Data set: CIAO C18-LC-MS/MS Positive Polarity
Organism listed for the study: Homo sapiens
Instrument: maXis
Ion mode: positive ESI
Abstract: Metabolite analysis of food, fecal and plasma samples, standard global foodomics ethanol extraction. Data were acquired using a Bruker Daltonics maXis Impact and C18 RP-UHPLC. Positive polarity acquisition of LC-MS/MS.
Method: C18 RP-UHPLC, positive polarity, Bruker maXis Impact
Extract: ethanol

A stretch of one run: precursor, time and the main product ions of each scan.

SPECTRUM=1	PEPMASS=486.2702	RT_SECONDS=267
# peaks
182.0875=5.47%
196.1075=8.08%
209.0771=5.81%
218.1544=4.84%
244.1714=12.39%
262.1799=47.41%
263.1834=5.94%
343.1741=11.59%
345.1429=17.43%
346.1472=5.80%
359.1972=13.20%
361.1856=100.00%
362.1891=21.92%
486.2711=21.48%

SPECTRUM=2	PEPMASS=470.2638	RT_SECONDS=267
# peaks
110.0714=8.01%
123.0411=10.70%
156.0764=11.77%
166.0842=14.48%
178.0869=6.78%
180.1029=10.35%
209.0766=10.82%
267.1188=6.62%
285.1609=7.68%
303.1703=5.46%
344.1735=22.20%
345.1802=100.00%
346.1809=19.14%
470.2633=41.48%

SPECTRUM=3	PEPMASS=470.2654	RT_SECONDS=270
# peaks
83.0848=3.83%
126.0881=5.04%
156.0760=5.25%
166.0848=7.35%
180.1018=4.97%
181.0836=3.52%
209.0788=5.41%
283.1144=3.56%
285.1589=4.79%
344.1726=5.76%
345.1808=100.00%
346.1830=24.19%
468.3056=4.03%
470.2653=54.98%

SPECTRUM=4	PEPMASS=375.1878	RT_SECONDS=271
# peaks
79.0532=6.19%
113.0570=6.01%
125.0565=4.53%
139.0099=5.26%
148.0724=17.14%
149.0745=4.43%
157.0166=5.64%
204.0620=100.00%
205.0667=6.37%
232.0925=4.67%
239.0640=5.50%
285.1525=5.68%
287.1486=4.62%
375.1885=93.51%

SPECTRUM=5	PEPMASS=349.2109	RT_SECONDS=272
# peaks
108.0799=35.11%
136.0739=28.56%
146.0579=6.37%
164.0693=52.83%
166.0866=8.04%
168.0985=4.74%
182.0813=4.44%
188.0692=5.26%
196.0953=78.12%
197.0990=13.29%
224.1279=100.00%
225.1320=9.51%
255.1130=13.27%
293.1310=4.35%

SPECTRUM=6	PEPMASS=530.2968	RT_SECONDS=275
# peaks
123.0422=5.86%
182.0927=14.38%
224.1286=13.66%
359.1724=8.18%
360.1780=13.35%
375.1663=7.87%
376.1726=10.64%
405.2129=100.00%
406.2155=26.39%
407.2184=5.42%
466.2400=7.24%
484.2548=38.60%
485.2573=9.53%
530.2946=6.85%

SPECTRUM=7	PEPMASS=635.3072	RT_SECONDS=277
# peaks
209.0782=3.28%
255.1198=3.50%
269.1348=3.61%
283.1148=4.20%
319.1661=4.25%
329.1633=3.72%
343.1273=18.82%
344.1295=7.06%
345.1483=3.88%
387.1917=7.97%
510.2247=100.00%
511.2252=36.57%
512.2239=6.98%
635.3075=35.72%

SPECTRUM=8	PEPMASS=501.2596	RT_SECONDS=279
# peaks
101.0580=16.08%
137.0218=22.27%
180.1008=29.15%
181.0818=17.97%
194.1152=48.68%
195.0968=14.78%
202.1217=43.73%
204.1028=14.33%
209.0784=15.27%
210.1114=41.89%
220.1320=100.00%
223.0947=14.43%
232.0951=54.93%
260.1636=12.98%

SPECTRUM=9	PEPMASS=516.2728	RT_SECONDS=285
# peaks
81.0345=17.33%
123.0415=32.30%
179.0668=12.37%
181.0830=19.93%
208.0960=17.50%
209.0793=19.76%
224.1299=16.87%
255.1229=13.17%
345.1760=15.66%
389.1691=13.75%
391.1845=46.00%
392.1928=12.65%
396.3256=46.56%
516.2771=100.00%

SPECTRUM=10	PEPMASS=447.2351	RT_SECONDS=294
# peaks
128.0685=6.05%
143.0844=12.37%
183.1160=4.71%
257.0828=4.36%
273.2214=4.22%
327.1557=66.26%
328.1600=13.23%
343.1205=4.53%
345.1688=4.09%
428.3162=25.56%
429.3179=9.28%
430.3321=64.45%
431.3359=19.07%
447.2348=100.00%

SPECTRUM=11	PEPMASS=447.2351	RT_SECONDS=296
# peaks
128.0668=4.95%
143.0849=7.63%
161.1304=3.79%
255.2084=6.40%
273.2193=3.45%
301.1094=3.74%
327.1566=72.02%
328.1599=12.21%
345.1668=5.97%
428.3137=11.05%
429.3171=5.42%
430.3305=45.41%
431.3350=14.23%
447.2346=100.00%

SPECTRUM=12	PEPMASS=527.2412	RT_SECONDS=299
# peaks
126.0898=3.81%
200.1064=5.03%
209.0795=3.99%
228.1008=5.00%
237.1093=3.06%
242.1160=4.50%
260.1259=8.54%
267.1185=3.42%
269.1338=2.80%
270.1113=3.45%
288.1225=100.00%
289.1275=19.01%
413.2065=20.12%
414.2106=4.53%

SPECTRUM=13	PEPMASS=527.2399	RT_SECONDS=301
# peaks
123.0403=4.70%
126.0914=4.12%
200.1050=6.93%
209.0799=7.03%
223.0917=3.81%
228.1012=4.96%
242.1180=4.37%
260.1273=7.18%
283.1149=2.91%
288.1227=100.00%
289.1272=21.79%
343.1083=2.79%
413.2059=21.66%
414.2079=4.48%

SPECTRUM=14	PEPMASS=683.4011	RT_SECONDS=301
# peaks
123.0415=4.14%
209.0775=4.73%
211.0928=3.43%
255.1220=3.54%
301.1548=2.76%
341.1560=3.77%
367.2095=2.87%
387.1887=3.04%
466.2350=13.45%
467.2358=8.50%
512.2754=100.00%
513.2805=36.45%
514.2819=5.23%
591.3197=13.60%

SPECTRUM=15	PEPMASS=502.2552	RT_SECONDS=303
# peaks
123.0403=3.30%
123.0791=2.82%
180.1023=3.59%
181.0831=3.57%
197.0752=2.74%
209.0802=3.01%
251.1246=3.04%
253.1399=3.22%
327.1319=3.70%
331.1659=10.55%
345.1430=100.00%
346.1457=22.00%
347.1499=3.49%
363.1516=3.06%

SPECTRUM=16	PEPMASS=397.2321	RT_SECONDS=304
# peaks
107.0474=2.02%
110.0603=2.05%
123.0784=3.71%
138.0533=8.76%
166.0856=55.08%
167.0892=4.86%
168.1005=7.26%
180.0651=5.36%
180.1011=6.36%
208.0964=100.00%
209.0985=13.54%
226.1069=24.38%
227.1094=2.74%

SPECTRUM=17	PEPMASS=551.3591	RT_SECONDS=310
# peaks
126.0902=3.40%
166.0859=2.04%
180.1018=2.03%
299.1749=16.13%
300.1822=43.82%
301.1904=68.07%
302.1925=12.83%
424.2581=3.37%
425.2667=6.08%
426.2747=100.00%
427.2791=32.42%
428.2815=4.18%
549.3438=11.15%
551.3590=60.64%

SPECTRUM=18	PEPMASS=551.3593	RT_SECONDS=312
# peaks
126.0896=4.55%
136.1118=3.43%
180.0999=4.82%
209.0777=3.14%
299.1752=8.01%
300.1814=20.19%
301.1907=70.21%
302.1934=11.41%
424.2585=2.55%
426.2744=100.00%
427.2792=30.42%
428.2783=5.16%
549.3429=4.32%
551.3588=58.45%

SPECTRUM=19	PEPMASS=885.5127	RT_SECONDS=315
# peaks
343.1644=13.93%
466.2328=10.70%
468.2510=11.24%
591.3172=17.08%
592.3182=4.67%
593.3311=4.82%
633.3353=3.39%
635.3437=4.32%
758.4109=4.18%
759.4185=3.52%
760.4306=19.79%
761.4352=9.08%
883.4979=29.52%
885.5126=100.00%

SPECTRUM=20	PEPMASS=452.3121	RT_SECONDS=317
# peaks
110.0705=7.49%
157.0611=4.25%
209.0780=6.88%
235.1329=3.86%
237.1070=5.35%
251.1295=5.48%
267.1197=5.12%
388.3000=5.93%
391.2935=12.56%
406.3078=94.38%
407.3065=32.50%
408.3154=12.99%
409.3188=3.60%
452.3112=100.00%

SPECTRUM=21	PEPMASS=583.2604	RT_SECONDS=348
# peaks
97.0624=24.96%
123.0404=29.74%
181.0825=18.16%
209.0777=26.64%
237.1102=27.12%
267.1180=20.12%
283.1188=19.75%
297.1238=100.00%
298.1300=35.74%
299.1410=22.86%
313.1599=19.97%
323.1500=17.80%
558.0160=28.22%
583.2569=76.32%

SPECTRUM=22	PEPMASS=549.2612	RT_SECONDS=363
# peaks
97.0633=7.73%
123.0395=14.75%
123.0810=10.13%
137.0562=7.05%
139.0052=8.92%
209.0768=8.26%
255.1181=15.77%
271.1129=7.70%
309.1341=8.04%
364.1505=10.25%
382.1647=17.60%
424.1749=100.00%
425.1770=32.35%
547.2678=8.23%

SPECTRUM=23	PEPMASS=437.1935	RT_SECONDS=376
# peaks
97.0601=5.48%
111.0791=7.31%
123.0390=11.27%
123.0786=6.96%
139.0042=5.70%
177.0881=7.18%
191.0679=5.96%
223.0927=8.18%
235.1317=6.62%
251.0894=8.31%
265.1037=10.58%
309.1626=6.49%
381.3148=6.27%
437.1942=100.00%

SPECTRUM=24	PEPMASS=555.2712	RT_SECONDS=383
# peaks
121.0624=33.89%
123.0395=68.77%
123.0776=47.04%
137.0552=60.46%
169.0864=37.22%
177.0877=43.17%
181.0821=100.00%
195.0984=35.28%
197.0779=69.17%
209.0774=56.03%
221.1173=35.96%
237.1083=65.02%
239.1239=35.00%
297.1275=35.00%

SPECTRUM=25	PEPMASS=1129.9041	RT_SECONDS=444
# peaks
149.1313=2.68%
163.1471=2.42%
169.1212=2.50%
195.1371=3.10%
209.1522=2.52%
223.1683=2.39%
249.1842=2.69%
263.2002=2.53%
323.2727=4.98%
341.2834=14.22%
342.2870=3.79%
359.2940=100.00%
360.2972=26.83%
361.3000=3.55%

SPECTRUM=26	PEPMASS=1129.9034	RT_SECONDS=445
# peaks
149.1312=3.67%
163.1472=3.36%
177.1622=3.11%
195.1370=2.84%
209.1529=2.68%
223.1691=2.54%
249.1844=2.74%
263.1996=2.83%
323.2729=4.68%
341.2829=14.17%
342.2882=3.56%
359.2938=100.00%
360.2975=25.34%
361.2994=3.26%

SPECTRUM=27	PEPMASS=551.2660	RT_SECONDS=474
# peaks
123.0399=9.00%
123.0785=4.07%
137.0569=4.31%
197.0762=6.08%
251.1252=7.03%
451.2519=9.44%
495.2759=12.62%
496.2814=5.02%
508.2436=4.67%
523.2689=35.62%
524.2741=13.22%
536.2427=5.44%
549.2860=4.21%
551.2644=100.00%

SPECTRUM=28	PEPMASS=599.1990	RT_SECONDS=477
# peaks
469.1367=11.38%
470.1436=20.83%
484.1590=13.45%
499.1826=26.93%
500.1800=10.47%
501.1782=14.77%
570.1621=29.76%
571.2040=100.00%
572.1586=19.26%
572.2078=40.06%
573.2020=64.26%
574.2057=21.34%
575.2018=24.11%
599.1997=73.49%

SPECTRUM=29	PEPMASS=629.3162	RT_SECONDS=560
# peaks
123.0412=66.60%
137.0573=64.89%
181.0827=92.48%
195.0984=41.31%
197.0769=36.45%
209.0768=41.72%
223.0944=38.28%
237.1096=40.43%
255.1210=52.34%
267.1190=35.42%
311.1484=36.57%
313.1600=34.35%
323.1436=46.51%
329.1576=100.00%

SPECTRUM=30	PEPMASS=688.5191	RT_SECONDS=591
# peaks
123.0407=51.37%
160.0418=42.50%
178.0515=29.57%
179.0358=100.00%
181.0834=29.76%
196.0633=71.14%
197.0773=29.86%
209.0772=34.08%
255.1205=42.94%
329.1555=60.89%
385.1824=33.81%
566.4593=32.91%
580.4969=32.40%
594.4526=31.96%

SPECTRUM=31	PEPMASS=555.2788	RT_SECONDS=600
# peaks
123.0406=100.00%
123.0788=68.07%
137.0575=41.48%
181.0814=49.07%
193.0822=41.26%
197.0773=41.77%
209.0756=38.23%
235.1306=35.82%
237.1093=36.62%
251.1228=37.43%
295.1129=44.78%
295.1493=45.95%
311.1445=36.08%
555.2783=46.17%

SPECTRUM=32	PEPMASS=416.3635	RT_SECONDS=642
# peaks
97.0642=7.75%
109.0644=3.81%
122.0716=3.54%
123.0791=14.76%
137.0584=3.97%
149.0953=3.70%
150.0665=28.25%
151.0742=100.00%
152.0798=12.95%
163.0738=4.20%
177.0901=8.97%
191.1065=28.42%
192.1144=3.75%
416.3639=36.01%

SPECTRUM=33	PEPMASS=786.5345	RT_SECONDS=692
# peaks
122.0956=3.96%
123.0411=4.46%
124.0857=100.00%
125.0894=10.74%
439.2007=4.19%
495.2656=33.15%
496.2721=8.51%
551.3279=38.65%
552.3299=15.21%
607.3915=48.73%
608.3942=19.17%
663.4531=40.97%
664.4566=16.46%
665.4639=6.29%

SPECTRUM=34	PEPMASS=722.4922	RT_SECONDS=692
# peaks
439.2033=17.09%
495.2651=82.71%
496.2708=29.37%
497.2702=5.29%
551.3283=100.00%
552.3316=34.99%
553.3327=6.46%
607.3909=87.35%
608.3943=36.87%
609.3974=7.21%
663.4538=61.13%
664.4585=26.73%
665.4606=4.27%
685.4362=16.58%

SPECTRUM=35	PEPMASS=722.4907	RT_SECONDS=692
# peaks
439.2046=17.32%
495.2661=92.82%
496.2697=33.28%
497.2714=6.02%
551.3282=100.00%
552.3328=35.74%
553.3352=7.73%
607.3914=84.47%
608.3951=36.06%
609.3943=7.92%
663.4532=59.38%
664.4576=26.15%
665.4597=6.38%
685.4368=18.40%

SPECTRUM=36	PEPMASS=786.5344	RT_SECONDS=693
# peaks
122.0955=4.09%
124.0859=100.00%
125.0884=8.09%
439.2037=6.00%
495.2665=26.83%
496.2715=10.18%
551.3281=36.74%
552.3317=15.41%
607.3913=40.82%
608.3937=17.94%
609.3967=4.60%
663.4540=34.84%
664.4575=18.05%
665.4560=3.62%

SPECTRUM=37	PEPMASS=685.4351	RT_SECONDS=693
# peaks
123.0400=2.71%
123.0784=2.14%
124.0844=2.25%
137.0573=1.73%
235.1285=2.25%
237.1093=2.13%
255.1189=2.52%
329.1579=2.62%
341.1567=1.94%
369.1882=1.88%
381.1875=1.73%
385.1832=3.02%
387.1942=1.84%
685.4358=100.00%

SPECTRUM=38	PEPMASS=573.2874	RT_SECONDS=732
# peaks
123.0406=47.83%
137.0564=30.52%
181.0826=73.73%
183.0619=28.12%
195.0975=33.52%
197.0769=52.69%
209.0773=21.24%
237.1087=35.55%
251.1239=21.30%
255.1221=46.22%
267.1190=20.87%
313.1604=24.80%
329.1561=100.00%
571.2764=21.42%

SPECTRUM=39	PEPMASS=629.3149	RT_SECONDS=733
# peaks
123.0406=42.14%
181.0837=19.49%
183.0630=25.29%
195.0973=23.18%
197.0778=27.22%
209.0758=20.54%
253.1054=20.19%
255.1184=41.80%
311.1445=22.66%
313.1606=36.91%
323.1450=28.98%
325.1629=21.29%
327.1407=18.70%
329.1571=100.00%

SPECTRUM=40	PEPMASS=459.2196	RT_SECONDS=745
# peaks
123.0406=100.00%
137.0566=47.78%
139.0728=23.13%
163.0740=19.57%
181.0827=60.21%
183.0621=58.11%
197.0786=76.07%
209.0775=25.71%
223.0944=22.47%
253.1378=18.57%
255.1198=76.03%
269.1359=37.48%
311.1426=21.48%
329.1596=26.76%

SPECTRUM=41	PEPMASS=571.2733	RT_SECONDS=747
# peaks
123.0410=100.00%
137.0559=42.80%
179.0663=34.94%
181.0824=50.20%
183.0611=33.47%
195.0992=45.19%
197.0776=50.54%
209.0763=46.12%
237.1093=35.13%
255.1201=69.38%
267.1205=37.16%
295.1520=36.18%
313.1618=61.72%
329.1566=95.61%

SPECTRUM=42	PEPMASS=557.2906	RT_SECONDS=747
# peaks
123.0403=100.00%
137.0561=50.78%
179.0661=34.06%
181.0812=81.01%
195.0961=41.94%
197.0775=60.35%
223.0925=41.21%
237.1098=72.12%
255.1187=37.13%
267.1189=34.47%
295.1534=44.26%
311.1462=36.25%
313.1608=41.99%
557.2941=35.74%

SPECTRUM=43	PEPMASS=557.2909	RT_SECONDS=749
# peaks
123.0412=100.00%
137.0560=54.44%
179.0670=38.23%
181.0820=86.13%
193.0828=44.02%
195.0992=40.16%
209.0774=54.30%
223.0935=43.21%
237.1086=53.81%
255.1190=83.50%
295.1494=38.04%
311.1440=45.97%
313.1600=37.13%
557.2898=52.44%

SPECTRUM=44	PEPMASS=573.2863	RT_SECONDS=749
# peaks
123.0413=77.34%
137.0566=43.19%
181.0828=72.12%
183.0604=37.52%
195.0979=58.59%
197.0764=56.25%
209.0778=32.93%
223.0934=39.36%
237.1083=43.82%
253.1056=28.74%
255.1210=65.14%
313.1597=34.45%
329.1572=100.00%
571.3074=32.30%

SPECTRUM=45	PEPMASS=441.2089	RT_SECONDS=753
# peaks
121.0612=26.93%
123.0404=100.00%
137.0569=37.04%
179.1034=29.05%
181.0831=54.25%
183.0617=40.77%
193.0828=32.50%
197.0791=40.87%
209.0767=43.87%
235.1308=29.91%
237.1099=44.73%
251.1239=28.03%
255.1204=42.97%
439.2250=27.51%

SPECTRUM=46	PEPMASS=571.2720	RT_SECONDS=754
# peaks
123.0406=100.00%
137.0545=45.00%
181.0823=74.95%
195.0988=41.46%
197.0789=38.23%
209.0783=48.95%
223.0929=28.42%
237.1072=34.55%
255.1204=44.36%
267.1185=28.59%
295.1518=29.69%
313.1595=37.08%
329.1557=95.56%
569.2856=32.01%

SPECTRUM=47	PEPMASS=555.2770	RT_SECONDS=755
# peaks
123.0406=100.00%
137.0561=55.76%
164.0790=43.29%
181.0817=95.61%
195.0977=39.67%
197.0782=53.27%
209.0759=52.83%
223.0933=52.64%
237.1100=50.78%
251.1254=41.60%
255.1187=41.14%
295.1157=40.58%
311.1449=44.12%
313.1624=47.73%

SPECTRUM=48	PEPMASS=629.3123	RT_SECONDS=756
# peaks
123.0406=49.51%
137.0557=47.66%
181.0824=34.42%
183.0609=28.17%
195.0987=28.69%
197.0775=47.66%
209.0779=48.95%
237.1087=27.03%
253.1079=23.27%
255.1197=47.83%
311.1467=28.03%
313.1612=43.21%
329.1562=100.00%
341.1564=26.32%

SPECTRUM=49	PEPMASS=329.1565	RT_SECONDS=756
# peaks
95.0452=17.96%
121.0610=21.91%
123.0404=48.66%
123.0805=21.09%
125.0184=14.95%
137.0559=25.93%
165.0502=12.49%
181.0820=37.67%
183.0627=63.33%
197.0769=36.38%
239.0872=15.01%
255.1208=100.00%
327.1457=12.15%
329.1562=42.19%

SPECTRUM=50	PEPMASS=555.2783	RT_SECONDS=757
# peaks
123.0403=100.00%
137.0572=54.93%
181.0826=78.27%
193.0838=43.92%
195.0971=40.11%
197.0771=43.68%
209.0783=52.25%
223.0923=39.04%
237.1084=55.62%
251.1228=34.91%
253.1035=41.33%
255.1178=48.63%
295.1523=36.50%
313.1624=51.42%

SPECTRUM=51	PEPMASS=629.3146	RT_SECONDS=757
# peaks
123.0404=55.52%
137.0555=28.64%
181.0814=47.44%
183.0612=22.55%
193.0815=23.96%
195.0991=25.20%
197.0788=36.65%
209.0774=46.51%
255.1191=42.85%
311.1478=19.71%
313.1611=33.89%
323.1467=32.18%
329.1561=100.00%
341.1553=29.66%

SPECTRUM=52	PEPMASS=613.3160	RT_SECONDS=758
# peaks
123.0406=82.57%
181.0823=50.59%
183.0612=38.70%
195.0981=39.11%
197.0767=39.67%
209.0776=61.52%
223.0933=40.09%
237.1075=40.89%
255.1184=53.12%
295.1498=42.50%
311.1455=37.96%
313.1589=46.09%
329.1561=100.00%
341.1573=40.50%

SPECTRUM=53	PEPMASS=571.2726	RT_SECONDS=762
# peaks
123.0405=100.00%
137.0567=44.19%
181.0831=52.10%
183.0620=29.83%
195.0974=47.75%
197.0757=33.40%
209.0779=38.40%
223.0929=37.77%
237.1082=41.53%
255.1200=54.15%
267.1191=31.45%
313.1621=47.58%
329.1578=73.05%
571.2717=30.40%

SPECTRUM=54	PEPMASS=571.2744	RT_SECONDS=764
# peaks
123.0401=74.41%
137.0553=60.84%
181.0828=100.00%
183.0618=63.77%
195.0997=57.03%
197.0781=80.62%
209.0764=77.83%
223.0929=50.68%
251.1229=42.11%
255.1195=60.06%
267.1194=46.83%
313.1584=47.22%
329.1555=88.23%
569.2922=47.34%

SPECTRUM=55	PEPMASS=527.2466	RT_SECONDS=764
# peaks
123.0407=100.00%
163.0711=34.23%
181.0838=65.14%
193.0833=37.62%
195.0965=36.96%
197.0774=53.22%
209.0783=87.94%
211.0936=34.59%
223.0930=47.58%
237.1083=36.04%
255.1214=51.42%
267.1198=58.11%
329.1576=47.58%
525.2925=34.52%

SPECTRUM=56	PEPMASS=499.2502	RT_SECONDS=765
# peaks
123.0404=100.00%
137.0579=34.45%
181.0832=84.72%
183.0610=35.52%
193.0824=37.87%
195.0987=34.69%
197.0785=60.16%
223.0918=53.56%
235.1301=37.65%
237.1093=71.78%
253.1043=37.40%
255.1180=79.15%
369.1864=34.13%
499.2538=36.30%

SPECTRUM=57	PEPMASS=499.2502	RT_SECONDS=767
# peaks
123.0409=100.00%
137.0569=33.89%
177.0882=31.69%
181.0818=64.79%
193.0826=33.45%
195.0979=48.19%
197.0777=43.33%
209.0777=49.10%
223.0930=38.21%
235.1306=36.99%
237.1067=32.59%
255.1198=59.96%
497.2664=34.11%
499.2493=34.03%

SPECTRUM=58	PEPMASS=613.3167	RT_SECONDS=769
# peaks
123.0403=96.83%
137.0555=68.02%
179.1040=40.36%
181.0812=73.73%
195.0983=43.02%
197.0782=45.26%
209.0766=73.05%
237.1088=42.77%
255.1196=60.94%
295.1487=41.72%
311.1471=46.12%
313.1630=58.30%
329.1568=100.00%
341.1550=56.15%

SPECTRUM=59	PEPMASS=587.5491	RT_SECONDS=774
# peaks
123.0402=10.82%
137.0568=7.65%
181.0826=8.08%
183.0632=6.67%
195.0968=5.69%
197.0785=8.13%
209.0792=8.18%
211.0921=5.58%
255.1198=8.16%
295.1531=4.50%
313.1618=4.43%
329.1552=20.87%
585.4677=4.13%
587.5485=100.00%

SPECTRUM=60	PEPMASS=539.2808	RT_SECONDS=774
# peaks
123.0408=100.00%
177.0868=37.72%
179.0676=44.43%
181.0814=55.96%
193.0822=39.16%
195.0980=65.23%
197.0785=42.99%
237.1097=49.83%
253.1037=38.18%
267.1187=45.73%
293.1701=39.01%
295.1138=42.92%
295.1504=47.17%
539.2798=49.12%

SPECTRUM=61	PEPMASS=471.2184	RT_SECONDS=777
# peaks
123.0406=99.46%
137.0567=30.96%
181.0822=85.55%
193.0816=40.55%
195.0969=22.60%
209.0767=100.00%
221.1140=24.19%
223.0936=51.51%
237.1076=36.45%
255.1203=62.45%
265.1040=28.93%
267.1197=48.39%
339.1765=21.48%
469.2728=22.67%

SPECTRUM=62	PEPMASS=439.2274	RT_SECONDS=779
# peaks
123.0402=100.00%
137.0558=27.22%
177.0867=28.22%
179.0653=28.10%
181.0817=52.44%
193.0826=53.42%
197.0775=33.72%
209.0771=65.72%
223.0929=37.38%
237.1094=33.30%
251.1244=41.02%
255.1215=29.86%
437.2072=38.96%
439.2295=31.59%

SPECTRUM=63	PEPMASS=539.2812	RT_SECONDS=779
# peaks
123.0406=100.00%
177.0891=36.21%
179.1024=39.77%
181.0819=67.48%
193.0817=38.62%
195.0977=57.08%
209.0776=37.89%
235.1305=41.31%
237.1086=76.51%
267.1172=35.94%
279.1202=37.70%
295.1507=52.20%
537.2983=38.35%
539.2829=51.03%

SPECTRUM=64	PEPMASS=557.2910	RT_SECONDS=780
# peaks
123.0409=100.00%
137.0567=36.01%
181.0826=65.38%
195.0982=54.54%
197.0787=45.92%
209.0772=40.26%
223.0930=30.83%
235.1281=29.52%
237.1101=61.38%
255.1213=51.03%
311.1473=26.00%
313.1607=32.10%
329.1581=39.82%
557.2960=29.42%

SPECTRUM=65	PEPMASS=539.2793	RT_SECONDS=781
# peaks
123.0406=100.00%
137.0555=32.89%
177.0894=29.15%
181.0829=52.83%
193.0842=37.50%
195.0966=43.29%
209.0790=40.92%
237.1090=43.63%
293.1373=38.26%
295.1171=37.21%
295.1503=47.80%
307.1516=28.56%
537.2673=26.59%
539.2803=31.67%

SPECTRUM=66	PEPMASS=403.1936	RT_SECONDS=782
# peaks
123.0413=79.15%
123.0804=21.59%
137.0550=31.27%
139.0724=26.03%
179.0654=16.61%
181.0835=20.35%
183.0628=29.35%
195.0990=16.26%
197.0777=62.99%
211.0934=24.99%
255.1198=100.00%
329.1579=27.42%
347.1791=18.96%
403.1961=42.02%

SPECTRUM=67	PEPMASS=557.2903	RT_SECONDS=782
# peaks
123.0411=100.00%
137.0561=43.87%
181.0828=98.49%
195.0977=73.34%
197.0775=47.07%
209.0777=60.99%
237.1072=50.20%
239.1253=38.87%
251.1252=44.34%
255.1183=61.47%
311.1442=45.87%
313.1622=42.29%
555.2783=46.31%
557.2939=41.38%

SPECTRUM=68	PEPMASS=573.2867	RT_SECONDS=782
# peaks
123.0406=79.59%
137.0571=49.83%
181.0824=73.05%
183.0625=36.28%
193.0825=28.10%
195.0999=41.46%
197.0783=65.53%
209.0757=33.86%
223.0937=28.15%
255.1193=52.39%
269.1327=32.52%
311.1491=36.50%
313.1623=39.72%
329.1575=100.00%

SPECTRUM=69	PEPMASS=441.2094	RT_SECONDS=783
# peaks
121.0624=33.98%
123.0408=100.00%
179.0682=28.22%
181.0825=54.74%
183.0625=34.35%
193.0819=34.01%
197.0776=35.13%
209.0776=38.60%
223.0956=35.82%
235.1302=35.96%
237.1080=60.55%
251.1245=34.06%
255.1209=52.44%
439.2317=31.93%

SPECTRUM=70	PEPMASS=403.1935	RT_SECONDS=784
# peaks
123.0405=67.19%
137.0564=30.66%
165.0502=17.47%
181.0826=20.23%
183.0638=34.64%
195.0969=22.36%
197.0776=50.44%
211.0937=19.82%
255.1194=100.00%
271.1126=15.56%
313.1605=13.83%
329.1569=23.57%
347.2577=17.41%
401.2174=23.80%

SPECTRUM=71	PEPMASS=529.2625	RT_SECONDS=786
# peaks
123.0399=81.45%
181.0829=72.17%
183.0610=33.79%
195.0994=44.53%
197.0775=67.77%
209.0774=100.00%
223.0939=46.73%
237.1079=42.92%
255.1194=61.57%
267.1200=55.52%
325.1610=37.04%
329.1582=36.08%
527.2743=37.79%
529.2622=43.82%

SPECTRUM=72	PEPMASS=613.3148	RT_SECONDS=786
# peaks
123.0402=87.94%
137.0560=65.53%
181.0820=68.16%
183.0612=40.19%
193.0826=40.48%
195.0985=65.43%
197.0783=53.32%
237.1087=46.90%
255.1205=66.26%
295.1528=41.41%
311.1452=43.12%
313.1602=45.56%
325.1599=38.99%
329.1566=100.00%

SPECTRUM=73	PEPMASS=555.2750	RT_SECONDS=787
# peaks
123.0406=100.00%
137.0564=57.52%
181.0831=67.63%
193.0823=34.86%
195.0993=45.17%
197.0783=36.38%
209.0777=47.39%
223.0944=31.84%
237.1079=50.54%
255.1216=36.28%
295.1128=40.33%
295.1508=42.58%
313.1618=33.81%
553.2975=30.96%

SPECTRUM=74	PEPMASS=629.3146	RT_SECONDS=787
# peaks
123.0410=87.06%
137.0560=53.91%
181.0831=53.61%
195.0982=44.63%
197.0782=45.48%
209.0779=56.30%
223.0928=34.40%
237.1096=36.55%
255.1197=61.87%
313.1616=34.35%
323.1442=30.40%
325.1607=42.60%
329.1572=100.00%
341.1572=44.38%
